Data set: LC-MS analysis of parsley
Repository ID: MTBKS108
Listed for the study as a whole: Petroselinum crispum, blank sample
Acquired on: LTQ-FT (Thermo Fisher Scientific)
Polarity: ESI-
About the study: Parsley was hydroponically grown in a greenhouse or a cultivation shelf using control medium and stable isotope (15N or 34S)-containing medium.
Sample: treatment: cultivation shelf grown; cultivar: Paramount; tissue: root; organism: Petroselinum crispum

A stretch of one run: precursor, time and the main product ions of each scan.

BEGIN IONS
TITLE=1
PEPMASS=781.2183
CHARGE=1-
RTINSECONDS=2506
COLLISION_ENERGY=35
737.2894 100
738.3200 16
END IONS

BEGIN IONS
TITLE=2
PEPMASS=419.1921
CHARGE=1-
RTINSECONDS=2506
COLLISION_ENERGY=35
239.1844 11
327.3990 5
344.8171 9
345.4276 100
347.3862 4
365.2975 8
375.3044 5
383.3422 43
401.3672 9
END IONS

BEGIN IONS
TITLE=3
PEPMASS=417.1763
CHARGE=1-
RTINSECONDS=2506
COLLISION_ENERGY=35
152.1220 8
161.1469 9
163.1704 5
164.9334 10
192.9267 14
197.0127 5
204.9490 27
231.0561 9
235.0996 35
237.1726 5
241.0839 44
247.2018 9
249.2328 6
268.9196 7
273.0161 15
311.0473 10
313.1089 15
343.1920 59
345.1200 100
349.1803 11
354.8651 21
357.3098 24
372.0524 35
373.3225 35
381.2361 17
387.3225 67
397.4406 11
399.1553 42
END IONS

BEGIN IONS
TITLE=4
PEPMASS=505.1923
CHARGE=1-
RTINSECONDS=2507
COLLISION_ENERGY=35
459.2724 100
END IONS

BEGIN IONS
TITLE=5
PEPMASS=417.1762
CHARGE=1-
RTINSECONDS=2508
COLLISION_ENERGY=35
135.0077 5
151.0556 6
175.0803 7
197.1671 9
205.1677 11
225.2504 11
228.9728 5
241.0151 6
248.9928 30
259.2885 5
269.2145 42
286.7771 17
289.2241 8
311.1619 31
312.8188 6
343.2292 75
345.2150 100
355.1546 6
357.1083 78
370.7275 23
372.0988 26
373.3660 76
375.8151 13
383.3554 29
387.2100 47
397.0748 6
399.1329 55
402.2597 15
END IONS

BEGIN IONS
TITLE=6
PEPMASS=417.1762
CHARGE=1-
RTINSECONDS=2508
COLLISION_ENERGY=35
327.2030 3
345.3681 100
365.3901 7
373.3394 3
383.3756 26
401.2082 3
END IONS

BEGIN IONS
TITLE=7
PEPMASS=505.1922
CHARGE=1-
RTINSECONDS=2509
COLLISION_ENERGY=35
459.2224 100
END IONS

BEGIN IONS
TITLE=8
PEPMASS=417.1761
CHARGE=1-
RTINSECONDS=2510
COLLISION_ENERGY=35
125.1108 7
134.9014 7
163.0877 14
174.9102 7
178.9187 8
197.0320 14
205.0836 9
216.0669 11
241.0988 11
249.2300 5
269.2655 26
271.2869 13
273.2651 11
285.1553 5
287.0980 7
303.2794 6
318.9632 10
329.6534 7
343.3163 15
345.3439 100
357.2809 42
369.2823 7
371.9023 9
373.2224 32
381.4385 5
387.1506 10
388.2799 9
399.2876 13
END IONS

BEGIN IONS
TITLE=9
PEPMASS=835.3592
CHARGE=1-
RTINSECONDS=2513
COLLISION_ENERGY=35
372.3904 25
373.2241 16
485.1913 10
528.3561 9
535.0862 11
540.6655 10
567.3152 9
597.2391 9
606.3592 22
638.4072 10
659.1309 9
674.4803 12
692.4987 9
700.8871 14
702.4466 9
715.6374 11
730.8082 9
742.3576 15
743.2990 15
745.6668 10
748.3216 37
749.3278 100
772.5345 13
773.5981 9
791.0027 16
803.5746 14
816.1097 12
817.2039 70
END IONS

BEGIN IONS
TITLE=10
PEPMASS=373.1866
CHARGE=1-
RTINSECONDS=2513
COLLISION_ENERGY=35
112.9017 5
123.0314 5
130.8978 4
150.0551 4
161.1563 5
164.1304 3
177.0484 7
178.0113 20
179.0818 26
193.0724 100
194.1643 17
203.1638 17
216.1441 3
219.1540 32
231.0943 27
249.1349 54
313.2602 19
325.1949 25
329.3037 6
343.2184 67
355.1333 36
END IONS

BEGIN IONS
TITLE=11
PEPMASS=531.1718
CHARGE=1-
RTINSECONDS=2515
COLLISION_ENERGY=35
157.0213 15
160.9746 4
163.0119 4
174.8691 4
178.0598 11
179.1472 6
193.0617 30
201.1506 4
217.1363 18
247.2846 3
258.9865 8
277.0792 61
319.0887 28
337.2033 100
445.2271 7
471.1908 3
485.4097 5
487.3364 4
END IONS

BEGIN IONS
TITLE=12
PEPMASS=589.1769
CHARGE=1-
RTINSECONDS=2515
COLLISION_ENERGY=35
189.1260 3
285.1003 4
399.2726 8
403.2178 3
417.2162 9
427.1239 3
447.4892 3
509.2426 5
543.3442 6
545.2315 100
569.3173 5
571.3920 20
END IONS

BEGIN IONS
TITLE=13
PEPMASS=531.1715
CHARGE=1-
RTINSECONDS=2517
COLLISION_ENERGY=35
157.0067 8
162.9867 10
175.0068 7
177.9671 12
179.0571 3
193.0209 31
199.0311 4
201.0117 5
217.0712 21
259.0709 11
277.1305 55
301.0476 5
319.1360 33
337.1942 100
445.2485 7
485.1740 4
513.3071 8
END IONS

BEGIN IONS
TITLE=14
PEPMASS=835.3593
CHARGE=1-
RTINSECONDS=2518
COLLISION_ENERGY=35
371.2717 8
373.3111 10
411.3243 25
473.3207 10
477.2037 16
554.3171 8
567.6003 18
593.0632 13
594.2733 35
595.2897 11
599.2762 11
620.4092 7
638.3788 19
639.4879 9
670.5760 7
673.5479 15
729.4403 8
744.0493 8
748.3284 7
749.1288 100
753.4081 10
768.3005 11
785.4747 7
790.4058 16
791.4116 35
803.1037 12
817.4449 30
820.3239 16
END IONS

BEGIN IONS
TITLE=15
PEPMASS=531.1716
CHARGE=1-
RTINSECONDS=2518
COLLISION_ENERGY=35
157.0011 12
160.9680 5
163.1154 6
174.9494 6
178.0411 5
179.1487 5
193.0540 33
217.0950 30
259.1686 8
277.0482 38
319.1228 32
337.2352 100
341.2118 3
487.2357 4
513.3923 6
END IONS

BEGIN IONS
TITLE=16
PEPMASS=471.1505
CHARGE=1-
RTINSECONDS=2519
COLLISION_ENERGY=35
383.2099 100
END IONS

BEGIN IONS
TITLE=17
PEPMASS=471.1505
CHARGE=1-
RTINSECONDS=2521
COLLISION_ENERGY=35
383.1871 100
END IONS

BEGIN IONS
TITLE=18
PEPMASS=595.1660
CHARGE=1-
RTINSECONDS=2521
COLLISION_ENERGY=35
167.0995 8
383.0661 6
427.2730 100
445.2155 14
459.2970 9
548.9677 3
551.2700 34
563.2889 41
577.1135 5
END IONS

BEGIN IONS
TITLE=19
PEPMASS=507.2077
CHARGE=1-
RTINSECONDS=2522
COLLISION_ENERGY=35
283.1215 5
327.1384 16
459.1990 10
461.2552 100
463.1400 6
488.9301 3
END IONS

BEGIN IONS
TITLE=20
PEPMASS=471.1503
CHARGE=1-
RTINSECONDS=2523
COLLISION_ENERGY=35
383.2055 100
END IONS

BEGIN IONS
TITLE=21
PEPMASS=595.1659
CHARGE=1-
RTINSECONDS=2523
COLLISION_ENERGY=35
167.0345 6
383.2625 8
427.2250 100
445.2250 19
459.1733 9
551.2288 48
563.2562 51
577.3831 4
END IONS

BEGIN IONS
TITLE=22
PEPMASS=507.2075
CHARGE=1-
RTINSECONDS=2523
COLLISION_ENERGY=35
283.0897 9
327.2560 16
459.2353 10
461.3711 100
463.2544 5
END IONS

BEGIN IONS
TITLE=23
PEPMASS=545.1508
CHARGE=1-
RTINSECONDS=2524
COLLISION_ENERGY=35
241.1815 7
269.0602 3
285.1541 5
373.2028 31
399.1788 87
417.2939 100
501.1660 32
503.2563 4
527.3133 7
END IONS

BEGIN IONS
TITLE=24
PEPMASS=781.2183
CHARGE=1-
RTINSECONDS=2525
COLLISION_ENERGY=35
737.3492 100
END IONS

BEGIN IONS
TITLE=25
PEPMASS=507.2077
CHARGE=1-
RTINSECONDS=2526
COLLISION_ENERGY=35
283.1018 15
327.1417 19
447.3327 5
459.2229 7
461.2575 100
463.1572 15
END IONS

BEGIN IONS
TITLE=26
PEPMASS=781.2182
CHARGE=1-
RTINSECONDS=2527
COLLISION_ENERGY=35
737.2865 100
END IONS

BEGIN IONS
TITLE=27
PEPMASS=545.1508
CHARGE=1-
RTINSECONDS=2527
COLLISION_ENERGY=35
193.1019 3
241.1177 7
285.1874 7
373.2174 37
399.2727 80
417.1901 100
501.2937 34
503.1898 3
527.3637 6
END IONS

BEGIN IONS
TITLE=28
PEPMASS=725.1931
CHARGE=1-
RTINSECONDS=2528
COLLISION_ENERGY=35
269.0286 86
311.1711 3
431.2790 22
545.2193 100
563.3220 16
605.2455 17
END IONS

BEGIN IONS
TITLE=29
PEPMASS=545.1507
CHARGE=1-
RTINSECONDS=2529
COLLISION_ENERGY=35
193.0532 4
241.0401 5
285.1040 7
373.2256 26
399.2070 68
417.2477 100
501.2913 32
503.2642 5
527.1967 6
END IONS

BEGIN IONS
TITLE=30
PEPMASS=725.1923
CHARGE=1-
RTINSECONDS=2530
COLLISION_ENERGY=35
269.0525 70
311.2108 3
431.2402 26
545.2017 100
563.2695 13
605.3146 11
END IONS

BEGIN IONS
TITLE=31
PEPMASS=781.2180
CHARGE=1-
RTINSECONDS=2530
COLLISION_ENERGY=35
737.2620 100
END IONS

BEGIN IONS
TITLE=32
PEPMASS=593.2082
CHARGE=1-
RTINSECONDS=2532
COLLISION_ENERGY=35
373.2255 4
373.9330 5
405.1710 5
411.4286 5
417.3181 12
472.2455 6
473.3322 11
487.3280 5
503.0510 4
505.0848 13
513.4141 8
521.1447 3
531.3250 4
547.3154 18
549.3522 100
559.6258 4
571.4326 7
574.6788 8
575.3474 19
END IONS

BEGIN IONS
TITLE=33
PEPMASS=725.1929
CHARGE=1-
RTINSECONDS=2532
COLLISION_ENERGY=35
269.1201 66
413.2577 3
431.1880 21
545.2006 100
563.3899 13
605.2430 14
END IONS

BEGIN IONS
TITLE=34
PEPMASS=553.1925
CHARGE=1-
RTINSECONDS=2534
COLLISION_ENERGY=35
357.1920 100
535.1245 5
END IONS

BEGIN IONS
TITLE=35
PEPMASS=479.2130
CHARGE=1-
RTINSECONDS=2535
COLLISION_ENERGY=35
148.9397 6
167.0479 4
191.0872 6
317.1729 8
329.3403 4
347.2062 100
433.2314 5
461.3531 39
END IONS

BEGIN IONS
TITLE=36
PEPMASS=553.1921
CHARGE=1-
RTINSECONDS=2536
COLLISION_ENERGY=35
357.1886 100
535.2193 4
END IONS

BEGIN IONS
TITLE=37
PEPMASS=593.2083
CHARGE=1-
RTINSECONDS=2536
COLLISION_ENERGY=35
373.1766 9
417.2447 4
473.1732 5
505.2679 13
509.3927 4
547.3668 41
549.2859 100
575.3332 11
576.5286 5
END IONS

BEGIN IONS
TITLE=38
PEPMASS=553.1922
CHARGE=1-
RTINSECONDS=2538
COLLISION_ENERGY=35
357.1990 100
535.1945 4
END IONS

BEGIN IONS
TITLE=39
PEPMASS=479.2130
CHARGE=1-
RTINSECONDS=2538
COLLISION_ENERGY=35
149.0567 3
191.0797 4
317.2411 7
329.2900 4
347.2552 100
435.3801 4
461.2458 31
END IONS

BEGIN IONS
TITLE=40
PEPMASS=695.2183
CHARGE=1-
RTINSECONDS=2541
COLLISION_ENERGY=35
235.0384 5
295.1977 4
337.2188 100
339.2459 3
355.0881 81
607.3613 3
651.4737 8
665.0770 3
677.3601 5
END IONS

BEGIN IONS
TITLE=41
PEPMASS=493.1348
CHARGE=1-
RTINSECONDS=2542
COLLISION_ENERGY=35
331.1321 100
332.1582 14
339.1635 8
END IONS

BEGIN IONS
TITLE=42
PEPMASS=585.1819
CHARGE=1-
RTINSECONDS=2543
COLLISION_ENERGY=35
439.1930 9
457.2287 100
END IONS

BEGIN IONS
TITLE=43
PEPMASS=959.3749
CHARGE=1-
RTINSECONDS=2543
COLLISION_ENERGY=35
299.1956 15
331.2159 71
465.3048 19
493.1106 100
496.0150 5
915.4340 31
END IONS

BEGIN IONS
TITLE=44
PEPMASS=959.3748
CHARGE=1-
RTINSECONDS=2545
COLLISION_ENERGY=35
284.1934 4
299.1408 15
331.1633 68
332.1508 4
465.3708 26
491.9581 3
493.1246 100
493.9136 4
915.5306 24
941.4291 5
END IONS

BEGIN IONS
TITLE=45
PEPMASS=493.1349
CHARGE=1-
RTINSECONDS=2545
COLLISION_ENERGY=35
331.1148 100
332.1450 17
339.2548 6
END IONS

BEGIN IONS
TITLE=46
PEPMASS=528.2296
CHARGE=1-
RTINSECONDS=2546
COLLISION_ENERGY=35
204.8536 5
218.9313 17
233.1434 6
253.9853 7
272.0970 30
288.0819 4
306.2151 13
318.2086 5
327.2868 5
346.8817 7
350.0780 4
404.3014 18
440.3299 3
448.4424 7
450.0732 5
474.1046 4
482.4359 5
484.3609 100
492.2050 8
510.5883 4
END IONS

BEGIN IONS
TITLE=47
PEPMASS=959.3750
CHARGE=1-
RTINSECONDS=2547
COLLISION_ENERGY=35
283.9818 4
299.1036 13
331.1354 65
465.3837 23
493.1030 100
812.0616 4
873.1438 4
915.4520 33
941.0767 6
END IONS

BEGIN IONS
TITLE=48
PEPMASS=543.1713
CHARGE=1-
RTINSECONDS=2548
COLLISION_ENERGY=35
176.0804 5
191.1123 10
217.1372 4
235.0317 100
379.1509 14
397.2155 11
END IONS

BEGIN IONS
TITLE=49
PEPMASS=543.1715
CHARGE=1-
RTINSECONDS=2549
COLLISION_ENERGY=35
176.0882 4
191.1088 10
217.0652 5
235.0457 100
379.2043 11
397.2430 11
END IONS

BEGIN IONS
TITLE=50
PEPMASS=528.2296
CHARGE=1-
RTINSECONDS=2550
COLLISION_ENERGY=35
184.9464 8
186.0332 5
202.2307 5
210.1256 34
235.9066 29
242.9869 10
252.2510 10
254.1470 29
272.2034 36
278.3305 9
306.1958 50
308.0025 13
351.0789 10
354.1373 13
358.9528 8
388.3306 8
401.2325 7
403.0238 7
408.1039 31
414.0612 8
417.0999 5
484.2271 100
485.4589 20
492.2266 28
498.4883 16
509.3556 10
510.2606 8
514.4741 7
END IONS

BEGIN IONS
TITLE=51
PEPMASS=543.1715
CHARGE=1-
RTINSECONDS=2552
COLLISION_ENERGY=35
176.0863 4
191.0890 10
217.0344 6
235.0509 100
379.1431 16
397.1318 15
END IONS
